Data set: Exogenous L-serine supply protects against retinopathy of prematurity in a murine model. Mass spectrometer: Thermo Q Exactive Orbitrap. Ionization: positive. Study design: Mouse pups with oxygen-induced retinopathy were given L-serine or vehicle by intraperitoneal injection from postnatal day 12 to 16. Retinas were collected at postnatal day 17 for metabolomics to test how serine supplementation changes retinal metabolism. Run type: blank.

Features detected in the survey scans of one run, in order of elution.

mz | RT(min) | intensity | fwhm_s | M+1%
84.064 | 4.37 | 7.9e3 | 15 | -
151.011 | 4.37 | 7.8e3 | 43 | -
187.096 | 4.37 | 7.3e3 | 29 | -
293.068 | 4.37 | 6.4e3 | 9 | -
189.040 | 4.37 | 6.3e3 | 21 | -
232.008 | 4.39 | 2.8e4 | 27 | -
130.068 | 4.39 | 8.1e3 | 24 | -
167.025 | 4.39 | 5.8e3 | 13 | -
128.053 | 4.42 | 5.1e4 | 36 | -
132.065 | 4.42 | 1.3e4 | 28 | -
342.974 | 4.42 | 8.1e3 | 37 | -
283.044 | 4.42 | 6.4e3 | 11 | -
259.122 | 4.42 | 6.3e3 | 71 | -
110.060 | 4.46 | 1.6e4 | 38 | -
292.070 | 4.46 | 8.0e3 | 51 | -
259.117 | 4.46 | 7.5e3 | 107 | -
180.101 | 4.46 | 6.6e3 | 41 | -
146.948 | 4.50 | 1.5e4 | 13 | -
342.263 | 4.50 | 1.1e4 | 61 | -
225.126 | 4.50 | 5.9e3 | 12 | -
188.128 | 4.55 | 7.2e3 | 25 | -
193.122 | 4.55 | 5.8e3 | 36 | -
123.080 | 4.57 | 1.8e4 | 19 | -
133.076 | 4.57 | 8.4e3 | 144 | -
172.169 | 4.57 | 6.4e3 | 45 | -
199.096 | 4.57 | 6.1e3 | 46 | -
153.077 | 4.59 | 5.2e4 | 5 | -
129.066 | 4.59 | 5.2e4 | 5 | -
129.102 | 4.59 | 4.8e4 | 5 | -
138.102 | 4.59 | 4.7e4 | 5 | -
143.081 | 4.59 | 4.7e4 | 5 | -
115.050 | 4.59 | 4.7e4 | 5 | -
123.066 | 4.59 | 4.4e4 | 5 | -
168.113 | 4.59 | 4.4e4 | 5 | -
163.097 | 4.59 | 4.0e4 | 5 | -
127.061 | 4.59 | 4.0e4 | 9 | -
179.092 | 4.59 | 3.9e4 | 8 | -
100.040 | 4.59 | 3.6e4 | 5 | -
193.108 | 4.59 | 3.6e4 | 5 | -
141.066 | 4.59 | 3.4e4 | 5 | -
127.050 | 4.59 | 3.4e4 | 5 | -
184.108 | 4.59 | 3.1e4 | 7 | -
133.061 | 4.59 | 3.1e4 | 7 | -
150.102 | 4.59 | 3.0e4 | 8 | -
165.077 | 4.59 | 3.0e4 | 5 | -
114.055 | 4.59 | 2.9e4 | 5 | -
195.087 | 4.59 | 2.7e4 | 9 | -
172.071 | 4.59 | 2.5e4 | 5 | -
139.086 | 4.59 | 2.4e4 | 5 | -
164.093 | 4.59 | 2.4e4 | 11 | -
141.102 | 4.59 | 2.4e4 | 5 | -
161.092 | 4.59 | 2.1e4 | 7 | -
155.081 | 4.59 | 1.8e4 | 11 | -
151.061 | 4.59 | 1.4e4 | 20 | -
175.097 | 4.59 | 1.3e4 | 15 | -
166.107 | 4.59 | 1.2e4 | 17 | -
161.082 | 4.59 | 1.0e4 | 32 | -
202.108 | 4.59 | 9.7e3 | 20 | -
121.076 | 4.59 | 8.2e3 | 36 | -
119.060 | 4.59 | 7.8e3 | 13 | -
275.159 | 4.61 | 1.2e4 | 44 | -
228.120 | 4.61 | 7.9e3 | 16 | -
420.318 | 4.61 | 6.4e3 | 23 | -
351.071 | 4.61 | 6.1e3 | 17 | -
144.951 | 4.64 | 3.7e4 | 23 | -
207.141 | 4.64 | 1.2e4 | 23 | -
209.153 | 4.64 | 6.4e3 | 88 | -
395.919 | 4.64 | 5.8e3 | 20 | -
146.948 | 4.66 | 1.7e4 | 57 | -
124.052 | 4.66 | 7.5e3 | 12 | -
356.290 | 4.66 | 6.7e3 | 31 | -
111.081 | 4.68 | 1.1e4 | 85 | -
131.070 | 4.68 | 8.8e3 | 42 | -
189.040 | 4.68 | 8.2e3 | 41 | -
182.081 | 4.68 | 7.4e3 | 7 | -
179.063 | 4.68 | 7.2e3 | 21 | -
224.048 | 4.68 | 6.5e3 | 40 | -
182.117 | 4.70 | 6.0e3 | 68 | -
122.060 | 4.70 | 5.9e3 | 40 | -
189.036 | 4.73 | 6.6e3 | 59 | -
279.231 | 4.73 | 6.1e3 | 13 | -
97.040 | 4.75 | 5.0e4 | 17 | -
368.424 | 4.75 | 6.5e3 | 97 | -
175.097 | 4.77 | 6.2e3 | 10 | -
235.168 | 4.77 | 5.7e3 | 8 | -
145.013 | 4.79 | 3.3e4 | 20 | -
270.053 | 4.79 | 1.0e4 | 25 | -
238.914 | 4.79 | 6.1e3 | 9 | -
309.226 | 4.79 | 5.6e3 | 28 | -
96.045 | 4.81 | 4.9e4 | 17 | -
253.190 | 4.81 | 1.2e4 | 17 | -
469.937 | 4.81 | 1.2e4 | 112 | -
297.141 | 4.81 | 1.1e4 | 40 | -
310.046 | 4.81 | 1.0e4 | 42 | -
108.068 | 4.81 | 7.9e3 | 25 | -
224.149 | 4.81 | 7.9e3 | 37 | -
95.050 | 4.81 | 6.0e3 | 25 | -
298.096 | 4.81 | 5.8e3 | 13 | -
107.061 | 4.84 | 1.6e4 | 32 | -
181.108 | 4.84 | 7.0e3 | 10 | -
84.427 | 4.84 | 6.7e3 | 21 | -
113.035 | 4.84 | 6.1e3 | 17 | -
305.922 | 4.84 | 6.1e3 | 16 | -
109.076 | 4.86 | 5.3e4 | 30 | -
89.071 | 4.86 | 4.1e4 | 16 | -
144.065 | 4.86 | 2.8e4 | 26 | -
145.097 | 4.86 | 2.1e4 | 17 | -
447.346 | 4.86 | 9.9e3 | 173 | -
144.077 | 4.86 | 7.8e3 | 10 | -
283.011 | 4.86 | 7.0e3 | 40 | -
184.112 | 4.86 | 6.8e3 | 48 | -
183.988 | 4.88 | 1.3e4 | 16 | -
91.051 | 4.88 | 8.1e3 | 14 | -
168.076 | 4.88 | 6.5e3 | 41 | -
183.087 | 4.88 | 5.7e3 | 8 | -
324.146 | 4.90 | 1.4e4 | 232 | -
316.284 | 4.90 | 9.2e3 | 39 | -
196.884 | 4.90 | 6.6e3 | 13 | -
474.893 | 4.92 | 1.2e4 | 95 | -
250.085 | 4.92 | 9.8e3 | 218 | -
151.075 | 4.92 | 8.4e3 | 74 | -
184.133 | 4.92 | 7.2e3 | 41 | -
192.159 | 4.92 | 6.9e3 | 37 | -
326.843 | 4.92 | 6.5e3 | 9 | -
145.014 | 4.94 | 3.8e4 | 7 | -
193.122 | 4.94 | 6.1e3 | 32 | -
664.456 | 4.94 | 5.9e3 | 43 | -
257.954 | 4.97 | 1.6e4 | 322 | -
257.149 | 4.97 | 1.2e4 | 42 | -
106.053 | 4.97 | 1.2e4 | 295 | -
187.096 | 4.97 | 6.8e3 | 36 | -
227.175 | 4.97 | 5.7e3 | 5 | -
331.063 | 4.99 | 1.8e4 | 105 | -
515.412 | 4.99 | 8.5e3 | 64 | -
227.088 | 4.99 | 8.3e3 | 27 | -
274.931 | 4.99 | 7.5e3 | 68 | -
210.898 | 4.99 | 7.0e3 | 51 | -
88.435 | 4.99 | 6.1e3 | 73 | -
150.026 | 4.99 | 5.9e3 | 18 | -
144.951 | 5.01 | 3.8e4 | 16 | -
292.074 | 5.01 | 7.9e3 | 153 | -
276.107 | 5.01 | 7.1e3 | 55 | -
251.046 | 5.01 | 6.8e3 | 17 | -
160.096 | 5.01 | 6.7e3 | 92 | -
343.130 | 5.01 | 6.0e3 | 13 | -
166.107 | 5.01 | 5.6e3 | 19 | -
663.453 | 5.03 | 1.3e4 | 113 | -
284.330 | 5.03 | 1.2e4 | 146 | -
721.644 | 5.03 | 9.1e3 | 145 | -
283.044 | 5.03 | 7.2e3 | 52 | -
318.938 | 5.03 | 6.9e3 | 27 | -
302.071 | 5.03 | 6.2e3 | 15 | -
173.080 | 5.05 | 8.5e3 | 78 | -
153.065 | 5.05 | 7.8e3 | 32 | -
309.226 | 5.05 | 7.3e3 | 20 | -
314.268 | 5.05 | 6.8e3 | 27 | -
388.341 | 5.05 | 6.3e3 | 26 | -
282.051 | 5.05 | 6.2e3 | 24 | -
84.427 | 5.05 | 6.0e3 | 11 | -
106.087 | 5.05 | 5.9e3 | 13 | -
200.008 | 5.05 | 5.8e3 | 11 | -
221.897 | 5.08 | 1.2e4 | 288 | -
395.919 | 5.08 | 7.6e3 | 12 | -
415.210 | 5.08 | 6.8e3 | 20 | -
155.106 | 5.08 | 5.8e3 | 20 | -
224.987 | 5.10 | 1.3e4 | 187 | -
200.058 | 5.10 | 8.0e3 | 117 | -
392.959 | 5.10 | 6.5e3 | 23 | -
151.098 | 5.12 | 1.1e4 | 35 | -
133.031 | 5.12 | 8.6e3 | 85 | -
127.061 | 5.12 | 7.1e3 | 25 | -
264.037 | 5.12 | 6.9e3 | 29 | -
151.011 | 5.12 | 6.8e3 | 28 | -
144.949 | 5.14 | 3.0e4 | 21 | -
323.001 | 5.14 | 9.6e3 | 117 | -
350.078 | 5.14 | 7.4e3 | 12 | -
206.102 | 5.14 | 5.7e3 | 20 | -
345.097 | 5.17 | 1.0e4 | 51 | -
163.123 | 5.17 | 7.6e3 | 27 | -
152.070 | 5.19 | 9.8e3 | 79 | -
352.908 | 5.19 | 7.4e3 | 45 | -
313.982 | 5.19 | 5.9e3 | 18 | -
258.975 | 5.21 | 1.1e4 | 224 | -
350.075 | 5.21 | 7.1e3 | 65 | -
351.070 | 5.21 | 6.7e3 | 23 | -
214.252 | 5.21 | 6.5e3 | 26 | -
342.974 | 5.21 | 6.5e3 | 18 | -
182.092 | 5.21 | 6.0e3 | 19 | -
135.055 | 5.21 | 5.8e3 | 8 | -
429.011 | 5.23 | 9.1e3 | 112 | -
184.060 | 5.23 | 8.6e3 | 56 | -
213.073 | 5.23 | 6.8e3 | 26 | -
369.151 | 5.23 | 6.8e3 | 14 | -
126.103 | 5.23 | 6.5e3 | 24 | -
151.061 | 5.26 | 6.5e3 | 18 | -
240.997 | 5.28 | 9.0e3 | 54 | -
180.101 | 5.28 | 6.1e3 | 20 | -
147.076 | 5.30 | 6.9e3 | 26 | -
144.950 | 5.32 | 3.8e4 | 25 | -
152.948 | 5.32 | 6.7e3 | 11 | -
155.092 | 5.35 | 5.6e3 | 15 | -
242.283 | 5.37 | 7.7e3 | 19 | -
403.092 | 5.37 | 7.6e3 | 26 | -
117.106 | 5.37 | 6.9e3 | 10 | -
139.098 | 5.37 | 6.8e3 | 27 | -
326.843 | 5.37 | 6.4e3 | 38 | -
680.479 | 5.37 | 6.3e3 | 32 | -
164.093 | 5.37 | 6.3e3 | 11 | -
142.050 | 5.37 | 6.1e3 | 36 | -
177.127 | 5.37 | 5.9e3 | 16 | -
267.034 | 5.39 | 2.9e4 | 235 | -
140.143 | 5.39 | 2.2e4 | 19 | -
282.190 | 5.39 | 1.1e4 | 23 | -
391.283 | 5.39 | 9.5e3 | 290 | -
372.150 | 5.39 | 9.5e3 | 122 | -
159.047 | 5.39 | 8.7e3 | 39 | -
225.041 | 5.39 | 7.6e3 | 239 | -
93.070 | 5.39 | 6.0e3 | 38 | -
171.101 | 5.39 | 6.0e3 | 20 | -
235.118 | 5.42 | 1.3e4 | 19 | -
121.065 | 5.42 | 6.2e3 | 26 | -
78.337 | 5.44 | 6.3e3 | 11 | -
179.977 | 5.46 | 1.4e4 | 175 | -
156.961 | 5.46 | 9.5e3 | 140 | -
314.880 | 5.46 | 8.8e3 | 13 | -
246.061 | 5.46 | 6.3e3 | 20 | -
127.056 | 5.48 | 3.8e4 | 27 | -
144.951 | 5.48 | 3.7e4 | 14 | -
146.948 | 5.48 | 1.8e4 | 12 | -
299.257 | 5.48 | 1.1e4 | 131 | -
147.013 | 5.48 | 1.1e4 | 14 | -
224.948 | 5.48 | 1.1e4 | 10 | -
313.273 | 5.48 | 1.1e4 | 152 | -
473.320 | 5.48 | 1.1e4 | 65 | -
74.086 | 5.48 | 9.5e3 | 12 | -
189.040 | 5.48 | 7.6e3 | 27 | -
314.268 | 5.48 | 7.1e3 | 21 | -
164.983 | 5.48 | 6.5e3 | 63 | -
185.098 | 5.48 | 6.1e3 | 14 | -
107.967 | 5.51 | 4.3e4 | 16 | -
408.871 | 5.51 | 2.8e4 | 13 | -
406.873 | 5.51 | 2.8e4 | 13 | -
184.920 | 5.51 | 2.5e4 | 13 | -
487.838 | 5.51 | 2.4e4 | 9 | -
365.846 | 5.51 | 2.3e4 | 15 | -
485.840 | 5.51 | 2.0e4 | 11 | -
367.844 | 5.51 | 1.8e4 | 11 | -
200.933 | 5.51 | 1.6e4 | 13 | -
270.945 | 5.51 | 1.4e4 | 16 | -
124.112 | 5.51 | 1.3e4 | 19 | -
204.014 | 5.51 | 1.2e4 | 83 | -
292.120 | 5.51 | 1.1e4 | 51 | -
123.941 | 5.51 | 1.1e4 | 12 | -
312.882 | 5.51 | 1.1e4 | 21 | -
184.003 | 5.51 | 9.6e3 | 14 | -
126.060 | 5.51 | 8.9e3 | 25 | -
337.913 | 5.51 | 8.5e3 | 11 | -
192.944 | 5.51 | 7.3e3 | 11 | -
314.180 | 5.51 | 6.9e3 | 32 | -
123.117 | 5.51 | 6.5e3 | 40 | -
150.102 | 5.51 | 6.5e3 | 9 | -
122.060 | 5.51 | 6.1e3 | 13 | -
227.943 | 5.53 | 4.1e4 | 13 | -
188.128 | 5.53 | 1.4e4 | 32 | -
489.835 | 5.53 | 1.1e4 | 11 | -
202.931 | 5.53 | 6.4e3 | 8 | -
243.206 | 5.53 | 5.7e3 | 35 | -
259.981 | 5.55 | 1.2e4 | 12 | -
307.918 | 5.55 | 1.2e4 | 11 | -
125.096 | 5.55 | 8.7e3 | 98 | -
122.009 | 5.55 | 8.4e3 | 8 | -
275.946 | 5.55 | 8.0e3 | 13 | -
245.058 | 5.55 | 7.9e3 | 27 | -
410.868 | 5.55 | 7.6e3 | 9 | -
90.018 | 5.55 | 7.2e3 | 11 | -
229.118 | 5.55 | 6.1e3 | 13 | -
170.117 | 5.57 | 3.6e4 | 31 | -
202.180 | 5.57 | 2.5e4 | 21 | -
119.994 | 5.57 | 2.2e4 | 13 | -
335.914 | 5.57 | 1.6e4 | 15 | -
273.060 | 5.57 | 1.1e4 | 172 | -
142.050 | 5.57 | 6.5e3 | 9 | -
90.038 | 5.60 | 9.3e3 | 15 | -
161.020 | 5.60 | 7.8e3 | 11 | -
89.025 | 5.60 | 6.7e3 | 11 | -
218.955 | 5.60 | 6.2e3 | 5 | -
152.107 | 5.62 | 7.5e3 | 118 | -
239.175 | 5.64 | 3.9e4 | 17 | -
159.112 | 5.64 | 2.8e4 | 21 | -
131.118 | 5.64 | 1.1e4 | 18 | -
384.930 | 5.64 | 8.0e3 | 5 | -
151.958 | 5.64 | 7.3e3 | 8 | -
212.896 | 5.64 | 5.8e3 | 13 | -
194.983 | 5.66 | 4.7e4 | 12 | -
126.074 | 5.66 | 1.1e4 | 196 | -
106.032 | 5.66 | 8.3e3 | 57 | -
152.948 | 5.66 | 6.7e3 | 37 | -
276.180 | 5.66 | 6.4e3 | 29 | -
124.076 | 5.66 | 5.8e3 | 60 | -
241.979 | 5.68 | 4.0e4 | 10 | -
164.081 | 5.68 | 7.1e3 | 26 | -
151.111 | 5.68 | 5.7e3 | 15 | -
213.159 | 5.68 | 5.7e3 | 22 | -
259.117 | 5.71 | 6.4e3 | 21 | -
151.098 | 5.73 | 3.4e4 | 8 | -
117.066 | 5.73 | 3.1e4 | 10 | -
128.082 | 5.73 | 3.0e4 | 5 | -
156.076 | 5.73 | 2.8e4 | 7 | -
153.077 | 5.73 | 2.6e4 | 5 | -
141.077 | 5.73 | 2.6e4 | 9 | -
167.092 | 5.73 | 2.4e4 | 5 | -
179.092 | 5.73 | 2.4e4 | 8 | -
99.067 | 5.73 | 2.3e4 | 8 | -
123.067 | 5.73 | 2.3e4 | 9 | -
131.081 | 5.73 | 1.9e4 | 7 | -
124.051 | 5.73 | 1.7e4 | 8 | -
127.061 | 5.73 | 1.7e4 | 7 | -
142.097 | 5.73 | 1.5e4 | 5 | -
126.102 | 5.73 | 1.4e4 | 8 | -
153.065 | 5.73 | 8.1e3 | 39 | -
87.092 | 5.73 | 7.1e3 | 12 | -
150.077 | 5.73 | 6.7e3 | 17 | -
120.056 | 5.73 | 6.7e3 | 14 | -
253.127 | 5.75 | 1.1e4 | 29 | -
515.412 | 5.75 | 6.6e3 | 33 | -
121.101 | 5.75 | 5.8e3 | 28 | -
141.091 | 5.75 | 5.6e3 | 28 | -
210.079 | 5.77 | 1.5e4 | 20 | -
138.055 | 5.77 | 1.5e4 | 48 | -
105.070 | 5.79 | 8.1e3 | 44 | -
680.479 | 5.79 | 6.5e3 | 16 | -
147.012 | 5.84 | 1.6e4 | 48 | -
78.337 | 5.84 | 7.3e3 | 124 | -
119.994 | 5.84 | 6.6e3 | 13 | -
134.081 | 5.86 | 5.1e4 | 17 | -
135.117 | 5.86 | 6.7e3 | 107 | -
283.011 | 5.86 | 6.3e3 | 5 | -
212.164 | 5.86 | 6.0e3 | 14 | -
85.051 | 5.88 | 2.0e4 | 13 | -
184.112 | 5.88 | 6.3e3 | 102 | -
343.130 | 5.88 | 6.2e3 | 34 | -
187.999 | 5.90 | 6.1e3 | 9 | -
224.048 | 5.93 | 7.1e3 | 76 | -
397.915 | 5.95 | 5.9e3 | 41 | -
183.101 | 5.97 | 5.0e4 | 24 | 13
165.091 | 5.97 | 1.0e4 | 24 | -
137.096 | 5.97 | 8.4e3 | 30 | -
179.063 | 5.97 | 6.6e3 | 21 | -
169.133 | 5.99 | 8.7e3 | 181 | -
74.109 | 5.99 | 8.5e3 | 9 | -
187.144 | 5.99 | 7.3e3 | 136 | -
241.104 | 6.01 | 5.0e4 | 22 | -
128.082 | 6.01 | 4.5e4 | 5 | -
89.035 | 6.01 | 4.1e4 | 7 | -
141.077 | 6.01 | 3.5e4 | 8 | -
116.082 | 6.01 | 3.5e4 | 9 | -
103.087 | 6.01 | 3.4e4 | 8 | -
131.081 | 6.01 | 3.2e4 | 5 | -
129.066 | 6.01 | 3.0e4 | 5 | -
127.061 | 6.01 | 2.4e4 | 16 | -
115.050 | 6.01 | 2.3e4 | 5 | -
128.045 | 6.01 | 1.7e4 | 5 | -
74.108 | 6.01 | 1.1e4 | 169 | -
189.040 | 6.01 | 6.6e3 | 16 | -
368.424 | 6.01 | 6.1e3 | 11 | -
372.150 | 6.01 | 5.7e3 | 8 | -
219.899 | 6.03 | 1.2e4 | 173 | -
200.183 | 6.03 | 6.8e3 | 51 | -
177.057 | 6.03 | 5.8e3 | 22 | -
265.034 | 6.03 | 5.6e3 | 20 | -
124.039 | 6.08 | 4.7e4 | 20 | -
395.919 | 6.08 | 7.0e3 | 163 | -
156.076 | 6.10 | 3.5e4 | 8 | -
151.098 | 6.10 | 3.1e4 | 11 | -
153.077 | 6.10 | 2.8e4 | 5 | -
99.067 | 6.10 | 2.7e4 | 12 | -
123.066 | 6.10 | 2.6e4 | 5 | -
167.092 | 6.10 | 2.5e4 | 11 | -
139.061 | 6.10 | 1.8e4 | 12 | -
124.051 | 6.10 | 1.7e4 | 12 | -
139.098 | 6.10 | 1.4e4 | 9 | -
151.061 | 6.10 | 8.6e3 | 12 | -
208.118 | 6.10 | 8.5e3 | 7 | -
350.073 | 6.10 | 7.2e3 | 37 | -
150.077 | 6.10 | 5.8e3 | 34 | -
147.055 | 6.12 | 7.0e3 | 30 | -
388.341 | 6.12 | 6.3e3 | 21 | -
221.727 | 6.14 | 5.7e3 | 47 | -
259.122 | 6.17 | 7.0e3 | 42 | -
356.290 | 6.17 | 6.2e3 | 34 | -
169.085 | 6.17 | 5.7e3 | 9 | -
140.011 | 6.19 | 7.1e3 | 12 | -
392.959 | 6.19 | 6.3e3 | 15 | -
118.066 | 6.21 | 2.2e4 | 44 | -
180.101 | 6.21 | 8.7e3 | 41 | -
179.106 | 6.21 | 7.7e3 | 11 | -
209.101 | 6.23 | 1.7e4 | 21 | -
276.107 | 6.23 | 7.6e3 | 228 | -
84.427 | 6.23 | 7.5e3 | 86 | -
209.153 | 6.23 | 7.1e3 | 20 | -
